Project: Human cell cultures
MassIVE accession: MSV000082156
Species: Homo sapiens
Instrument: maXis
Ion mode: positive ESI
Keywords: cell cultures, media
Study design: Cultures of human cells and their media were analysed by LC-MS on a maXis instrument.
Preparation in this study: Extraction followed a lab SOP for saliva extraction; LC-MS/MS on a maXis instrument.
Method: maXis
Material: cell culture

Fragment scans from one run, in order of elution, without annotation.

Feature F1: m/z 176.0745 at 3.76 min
++++, above 50% of base peak: 176.0720
++, 4-15%: 98.0262; 117.9393; 128.9550; 146.9617; 158.9631
+, below 4%: 87.0877; 90.9500; 103.9445; 139.1255

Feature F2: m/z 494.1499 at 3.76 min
++++, above 50% of base peak: 160.0440
+++, 15-50%: 161.0399; 263.1938; 355.0577; 435.0055
++, 4-15%: 123.1123; 142.0392; 162.0382; 168.9080; 198.9664; 246.1111; 259.0701; 261.0285; 272.0079; 275.0500; 303.0070; 309.0162; 320.0177; 356.0821; 358.9842; 414.6844; 429.0435

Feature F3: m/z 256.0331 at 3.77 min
++++, above 50% of base peak: 215.0829; 226.0766; 245.0249
+++, 15-50%: 107.0877; 112.9631; 113.9695; 128.9540; 166.0123; 166.0326; 174.0221; 183.0175; 191.0310; 192.8781; 195.0197; 201.0194; 201.1238; 203.1499; 209.1559; 219.0023; 227.0918; 233.8988; 244.0249

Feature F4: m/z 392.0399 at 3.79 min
++++, above 50% of base peak: 273.0914; 355.0654
+++, 15-50%: 187.1003; 197.0554; 215.0853; 232.0842; 244.0924; 245.0964; 257.0999; 261.0208; 262.0236; 274.0908; 345.0235; 347.0301; 383.0320
++, 4-15%: 181.0706; 217.0959; 272.0825; 275.0951; 315.0314; 356.0691; 363.0157

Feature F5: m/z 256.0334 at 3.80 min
++++, above 50% of base peak: 181.0680; 245.0187
+++, 15-50%: 113.9612; 115.9652; 141.0615; 143.1894; 174.0118; 179.0118; 185.0495; 191.0146; 197.0092; 202.0720; 216.1035; 224.1280; 226.0802; 227.0918; 228.0882; 233.0037; 233.0312; 243.0229; 244.0875; 247.1045

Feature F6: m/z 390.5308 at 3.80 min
++++, above 50% of base peak: 261.0174; 273.0921
+++, 15-50%: 215.0886; 243.0860; 245.0994; 272.0820; 274.0984; 355.0638
++, 4-15%: 115.1155; 181.0612; 227.0884; 242.0668; 257.1071; 299.0500; 303.0182; 304.0351; 337.1661; 345.2579; 376.0217; 378.0287; 379.1274; 383.0376

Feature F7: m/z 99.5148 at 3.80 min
++++, above 50% of base peak: 86.6782

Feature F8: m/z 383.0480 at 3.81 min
++++, above 50% of base peak: 355.0689
+++, 15-50%: 97.0281; 197.0723; 207.0623; 223.0194; 231.0820; 255.0822; 260.9807; 261.0237; 263.0298; 271.0751; 273.0905; 274.1003; 277.0091; 322.0116; 323.0415; 330.9968; 333.0104; 349.0168; 356.0784; 363.0459; 364.0266

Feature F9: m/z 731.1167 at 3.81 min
++++, above 50% of base peak: 355.0643; 377.0447; 378.0500
+++, 15-50%: 261.0234; 356.0599; 357.0729
++, 4-15%: 247.9908; 262.8370; 273.0997; 275.1086; 285.1483; 332.1059; 375.2105; 425.0034; 430.9990; 437.9022; 536.9261; 637.9678; 644.8433; 665.9747; 710.5709; 725.3911

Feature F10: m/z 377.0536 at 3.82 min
++++, above 50% of base peak: 297.0860; 326.8215; 356.0846
+++, 15-50%: 123.1199; 177.0031; 261.0142; 302.1907; 316.0924; 346.0234; 355.0598; 367.0441

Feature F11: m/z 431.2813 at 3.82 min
++++, above 50% of base peak: 325.2168
+++, 15-50%: 107.0725; 160.0513; 220.1716; 326.2199; 369.2341
++, 4-15%: 122.1055; 123.1232; 155.0828; 177.1590; 181.0639; 217.0623; 221.1802; 265.1444; 273.0905; 297.0041; 304.0255; 335.1085; 347.0164; 391.4467; 409.4398; 413.2657

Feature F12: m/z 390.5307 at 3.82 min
++++, above 50% of base peak: 274.0977; 355.0632
+++, 15-50%: 169.0666; 226.0773; 229.0965; 245.0894; 246.1022; 255.0920; 260.0162; 261.0233; 272.0772; 273.0939; 311.0125; 320.0271; 321.0126; 326.0232; 347.0221; 351.0328; 365.0627; 371.1751; 383.0228; 383.1455

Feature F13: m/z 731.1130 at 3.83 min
++++, above 50% of base peak: 377.0447
+++, 15-50%: 261.0215; 355.0601; 356.0646; 357.0579; 378.0503
++, 4-15%: 142.1304; 271.0701; 325.0468; 329.0644; 358.0739; 377.0026; 379.0599; 393.0244; 428.2746; 429.0546; 520.3004; 541.2089; 623.4540; 638.0007; 650.3751; 653.3414

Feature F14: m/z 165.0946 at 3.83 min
++++, above 50% of base peak: 165.0913
+++, 15-50%: 105.0699; 121.1054

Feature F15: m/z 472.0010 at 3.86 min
++++, above 50% of base peak: 471.9970
+++, 15-50%: 206.0825; 222.0663; 274.1078; 302.0387; 321.0372; 324.2208; 335.0356; 337.1030; 346.0281; 348.0265; 349.1451; 362.0231; 363.0404; 378.0188; 384.0291; 392.0247; 395.0441; 413.1471; 426.0075; 443.9771; 445.0090

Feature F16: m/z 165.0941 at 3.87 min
++++, above 50% of base peak: 105.0634; 121.1021; 157.9756

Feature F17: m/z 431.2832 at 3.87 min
++++, above 50% of base peak: 107.0696; 202.1027; 325.2046
+++, 15-50%: 138.0984; 141.0744; 160.0526; 172.1197; 176.0956; 177.1716; 229.1197; 253.9955; 273.0897; 289.1013; 326.2232; 331.8711; 335.1141; 336.1222; 350.8550; 355.0721; 369.1598; 369.2356; 369.2600

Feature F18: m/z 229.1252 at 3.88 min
++++, above 50% of base peak: 229.1261
+++, 15-50%: 131.9799; 141.9614; 148.9800; 159.9710; 163.9619; 188.0088; 210.9320
++, 4-15%: 212.9469

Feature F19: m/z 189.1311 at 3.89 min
++++, above 50% of base peak: 189.1313
+++, 15-50%: 83.1145; 91.0566; 108.0571; 118.9454; 129.0700; 130.0869; 143.9820; 148.9541; 166.9650; 171.1154
++, 4-15%: 136.9584

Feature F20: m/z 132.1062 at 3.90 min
++++, above 50% of base peak: 132.1022
+++, 15-50%: 86.0964; 113.9642; 114.9535
++, 4-15%: 100.0188; 116.9710
+, below 4%: 100.0452

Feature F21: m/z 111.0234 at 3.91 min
++++, above 50% of base peak: 88.0027; 97.0167; 98.0047; 98.9636; 99.0141; 100.0508
+++, 15-50%: 100.0163; 100.9522

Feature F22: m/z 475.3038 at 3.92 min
++++, above 50% of base peak: 369.2381
+++, 15-50%: 107.0724; 134.0745; 202.8988; 259.9028; 283.7422; 287.9710; 307.2072; 370.2576; 386.7537; 401.3661; 415.7667; 437.7548; 468.0673
++, 4-15%: 198.9432; 235.2497; 249.0872; 320.9560; 321.0407; 371.1266; 413.2695; 437.9487

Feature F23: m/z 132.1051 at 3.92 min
++++, above 50% of base peak: 132.1015
+++, 15-50%: 86.0971
++, 4-15%: 84.9456; 87.1055; 100.0127; 103.0548; 110.0208; 111.0211; 112.0208; 112.1383; 112.9646; 113.9735; 114.9555; 116.9714

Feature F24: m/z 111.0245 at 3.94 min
++++, above 50% of base peak: 79.0185; 89.0036; 98.0073; 100.0125
++, 4-15%: 87.0241

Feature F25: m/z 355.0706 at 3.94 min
++++, above 50% of base peak: 355.0659
+++, 15-50%: 261.0237; 273.0911; 353.0533
++, 4-15%: 152.9962; 160.0428; 181.0613; 197.0588; 202.0769; 202.8671; 235.8791; 257.1013; 262.0180; 271.0714; 274.1012; 295.2512; 309.1257; 310.1286; 321.1480; 332.1041; 349.8419; 352.9503

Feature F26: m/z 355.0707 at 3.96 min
++++, above 50% of base peak: 261.0238; 353.0555
+++, 15-50%: 141.0689; 160.0415; 162.0354; 177.0967; 255.0802; 256.0891; 258.1003; 289.0847; 294.0885; 339.2316; 346.6992
++, 4-15%: 152.0621; 246.1007; 257.9120; 261.0972; 262.0252; 273.0955; 274.0890; 309.1231; 319.2305

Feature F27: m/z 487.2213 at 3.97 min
++++, above 50% of base peak: 145.0535; 155.0719; 166.9388; 199.8658; 216.9530; 246.7266; 288.1823; 313.8849; 387.7008; 437.8500; 451.7464; 485.1693
+++, 15-50%: 213.8098; 311.1137; 311.9190; 347.1862; 390.8803; 407.8645; 466.9918; 472.1725; 480.7094; 485.3586

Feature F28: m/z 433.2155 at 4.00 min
++++, above 50% of base peak: 155.0730
+++, 15-50%: 111.0471; 173.0840; 217.1097; 389.1784
++, 4-15%: 85.9435; 113.1029; 119.0471; 128.0796; 156.0646; 156.1994; 182.9267; 199.0953; 261.1386; 324.9276; 327.1485; 327.7206; 356.7598; 380.8821; 381.2351; 390.1773

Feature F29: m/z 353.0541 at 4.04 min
++++, above 50% of base peak: 157.0846; 254.0725; 271.0823; 345.7488
+++, 15-50%: 117.9960; 160.0937; 174.0537; 193.1131; 226.0754; 271.1675; 273.0910; 302.8731; 309.1331; 310.1329
++, 4-15%: 206.9912; 334.0753

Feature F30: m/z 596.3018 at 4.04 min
++++, above 50% of base peak: 155.0729; 173.0800; 580.2556
+++, 15-50%: 97.0683; 217.1087; 301.0508; 331.9695; 373.7025; 383.8354; 390.2089; 392.7230; 400.4225; 415.5086; 433.2163; 439.8763; 451.1759; 451.2146; 452.2513; 491.7552; 539.8223; 549.4084; 561.2222

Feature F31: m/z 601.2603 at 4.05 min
++++, above 50% of base peak: 199.9167; 203.0613; 261.8165; 299.1730; 355.8326; 362.3327; 363.6715; 495.9934; 499.8060; 585.6289
+++, 15-50%: 338.1537; 338.8174; 364.2337; 593.6494

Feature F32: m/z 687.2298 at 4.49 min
++++, above 50% of base peak: 160.0441; 353.1146
+++, 15-50%: 217.0707; 237.1144; 309.1367; 335.1038; 436.6894; 439.0083; 488.7706; 633.5977
++, 4-15%: 174.0573; 310.1423; 310.1776; 355.0699; 360.0789; 440.6679; 460.2314; 530.1852; 566.6644; 571.8199; 635.7820; 652.3124

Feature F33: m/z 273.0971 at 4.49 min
++++, above 50% of base peak: 226.0740; 243.0787; 245.0882; 255.0766
+++, 15-50%: 150.9580; 156.0939; 161.0408; 203.0845; 205.0781; 228.0909; 231.0813; 232.0873; 244.0881; 256.0835; 256.2252; 257.1070; 271.0820

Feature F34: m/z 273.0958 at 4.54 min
++++, above 50% of base peak: 273.0933
++, 4-15%: 105.0373; 175.1111; 175.1485; 182.9788; 216.0698; 239.1205; 243.0840; 244.0862; 248.9133
+, below 4%: 218.1045

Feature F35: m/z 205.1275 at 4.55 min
++++, above 50% of base peak: 105.0347; 187.1102
+++, 15-50%: 122.1050; 125.9633; 159.1157; 176.9928; 187.0006
++, 4-15%: 166.1660

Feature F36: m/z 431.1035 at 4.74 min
++++, above 50% of base peak: 273.0942; 274.0967
+++, 15-50%: 227.0894; 257.0929; 281.1404; 364.3298
++, 4-15%: 239.2320; 256.0844; 258.0974; 273.0402; 275.1013; 289.1349; 292.2098; 302.9648; 317.8153; 386.1565; 397.7956; 405.9649; 409.7607; 411.2724; 412.9942; 429.3452

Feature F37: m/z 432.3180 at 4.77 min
++++, above 50% of base peak: 414.2935
+++, 15-50%: 163.1499; 202.0770; 229.1987; 239.1874; 247.1090; 275.0960; 339.2744; 356.2009; 415.3200
++, 4-15%: 181.0554; 201.1631; 274.0996; 361.1525; 412.0038
+, below 4%: 416.4096

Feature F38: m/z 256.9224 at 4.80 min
++++, above 50% of base peak: 125.1303; 233.8941
+++, 15-50%: 126.9624; 159.1175; 197.9219; 215.8875; 215.9281; 240.0902; 251.9077
++, 4-15%: 192.8978

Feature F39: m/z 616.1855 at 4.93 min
++++, above 50% of base peak: 557.1615; 616.1801
+++, 15-50%: 498.1490
++, 4-15%: 282.1281; 345.1441; 469.1080; 484.1566; 495.1479; 496.1515; 497.1445; 500.1592; 525.1373; 555.1599; 556.1773; 558.1530; 559.1797; 570.7335; 573.1716; 582.7736; 598.1771; 614.1738; 614.2343

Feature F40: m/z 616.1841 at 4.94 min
++++, above 50% of base peak: 616.1749
+++, 15-50%: 498.1534; 557.1674
++, 4-15%: 483.1312; 497.1468; 499.1469; 555.1761; 558.1754; 593.7941; 600.2994
+, below 4%: 133.0669; 141.1266; 468.1286; 470.1324; 496.1469; 508.0876; 556.0471; 559.1698; 575.6923; 581.3182; 591.9933; 614.1644

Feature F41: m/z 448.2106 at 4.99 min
++++, above 50% of base peak: 147.0819; 403.1461
+++, 15-50%: 283.0526; 404.1577
++, 4-15%: 119.0879; 141.0692; 148.0863; 186.0522; 192.0914; 271.8372; 284.0567; 318.8296; 325.1572; 359.1411; 404.1070; 435.5150
+, below 4%: 297.1349; 375.8251; 405.7526; 410.2847; 426.7314; 441.9358

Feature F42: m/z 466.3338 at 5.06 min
++++, above 50% of base peak: 163.1051; 168.1129; 184.0741; 288.7887; 338.2484
+++, 15-50%: 415.6649

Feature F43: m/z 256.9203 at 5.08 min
++++, above 50% of base peak: 233.9068
+++, 15-50%: 111.0434; 143.1177; 202.8762; 214.8732; 233.9895; 235.8858; 235.9492; 251.9116; 255.2272
++, 4-15%: 241.7665

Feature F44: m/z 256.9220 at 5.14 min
++++, above 50% of base peak: 233.9021; 251.9105
+++, 15-50%: 85.1081; 156.8847; 179.1776; 215.8899; 215.9219; 219.9227; 228.8885; 234.8944; 235.8661; 235.9045; 244.9549
++, 4-15%: 155.9710; 203.0239; 210.8871; 225.8925; 238.9433; 252.0737
+, below 4%: 252.0347

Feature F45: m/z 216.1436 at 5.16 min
++++, above 50% of base peak: 187.1120; 188.1149
+++, 15-50%: 91.0555; 107.0538; 133.9281; 151.9782; 153.9601; 159.0876; 160.1279; 169.9549; 170.1666; 174.9625; 175.1619; 175.9580; 177.0679; 181.0692; 192.9695; 193.0422
++, 4-15%: 154.0815; 169.1031

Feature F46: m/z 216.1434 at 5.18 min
++++, above 50% of base peak: 126.9618; 139.9872; 141.0706; 187.1169; 188.1284
+++, 15-50%: 145.0677; 159.1079; 186.1333; 201.0531

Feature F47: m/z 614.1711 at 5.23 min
++++, above 50% of base peak: 201.8623; 485.1399; 527.1476; 572.1437
+++, 15-50%: 134.9558; 252.1818; 284.0758; 345.7207; 482.1161; 497.1592; 498.1443; 499.1548; 513.1418; 529.1701; 554.1809; 557.1533; 558.1698; 566.0017; 574.6526; 584.1568; 595.2376; 604.1732

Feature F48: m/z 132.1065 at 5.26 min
++++, above 50% of base peak: 86.0958; 132.1047
+++, 15-50%: 79.0004; 111.0232
++, 4-15%: 100.9579; 109.9889

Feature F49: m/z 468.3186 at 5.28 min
++++, above 50% of base peak: 184.0744
++, 4-15%: 88.8762; 151.8503; 185.0769; 285.2539; 336.0239; 385.3250; 405.8028; 451.0399
+, below 4%: 166.0666; 185.0996; 186.0753; 237.1131; 284.8232; 291.8270; 444.7982; 450.3008

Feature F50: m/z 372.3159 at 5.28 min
++++, above 50% of base peak: 199.8669; 313.2310; 331.0934; 355.2416
+++, 15-50%: 161.0642; 243.2139

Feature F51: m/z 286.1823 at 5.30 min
++++, above 50% of base peak: 286.1825
+++, 15-50%: 100.9578; 161.0098; 213.1227; 216.8892; 231.0881; 231.8773; 244.8786; 261.9035; 279.9047; 281.9076
++, 4-15%: 192.0982; 212.8827; 219.2137; 263.8952

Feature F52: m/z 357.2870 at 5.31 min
++++, above 50% of base peak: 121.1024; 197.1346; 215.1794; 221.1556; 247.1671; 261.1836; 339.2698
+++, 15-50%: 106.0739; 117.0723; 117.9635; 129.0698; 163.1533; 167.1049; 193.1332; 196.1424; 229.1946; 242.1241; 248.1700; 263.1935; 321.2438; 340.2650; 351.8386

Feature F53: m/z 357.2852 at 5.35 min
++++, above 50% of base peak: 357.2804
+++, 15-50%: 133.1015
++, 4-15%: 84.0535; 109.0994; 123.1169; 149.1252; 175.1454; 181.1171; 201.1618; 203.1109; 218.8678; 221.1519; 223.1592; 229.1517; 252.9020; 281.1423; 291.1454; 315.8070; 331.8760; 335.8174; 339.2697; 352.8866

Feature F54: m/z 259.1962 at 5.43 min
++++, above 50% of base peak: 129.0571; 147.0666
+++, 15-50%: 101.0608; 111.0460
++, 4-15%: 83.0498; 148.0712; 166.0651; 200.8663; 218.1261; 235.9039; 248.9016; 249.8615; 252.9078; 253.9086
+, below 4%: 201.9271; 212.8762; 212.9328; 213.8879; 232.0551; 241.1772

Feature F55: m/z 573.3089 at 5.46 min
++++, above 50% of base peak: 570.2836; 571.2834
+++, 15-50%: 144.9878; 184.0777; 192.9990; 204.9947; 219.0027; 221.0054; 228.0026; 273.7971; 287.0568; 305.0571; 329.0308; 330.0374; 351.1385; 371.1562; 374.1426; 461.1690; 536.9861; 539.4869; 550.9835; 571.3151

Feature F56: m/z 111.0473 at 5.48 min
++++, above 50% of base peak: 88.0083; 89.0047; 99.0109; 101.0108
+++, 15-50%: 93.9422

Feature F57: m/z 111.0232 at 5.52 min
++++, above 50% of base peak: 78.0026; 88.0057; 99.0193; 106.0145
+++, 15-50%: 87.0173; 100.0122

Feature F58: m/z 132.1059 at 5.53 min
++++, above 50% of base peak: 86.0972; 132.1038
+++, 15-50%: 113.9642; 114.9583; 115.9645

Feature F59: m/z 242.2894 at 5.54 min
++++, above 50% of base peak: 169.0633; 223.1658

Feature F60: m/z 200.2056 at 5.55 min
++++, above 50% of base peak: 172.9709
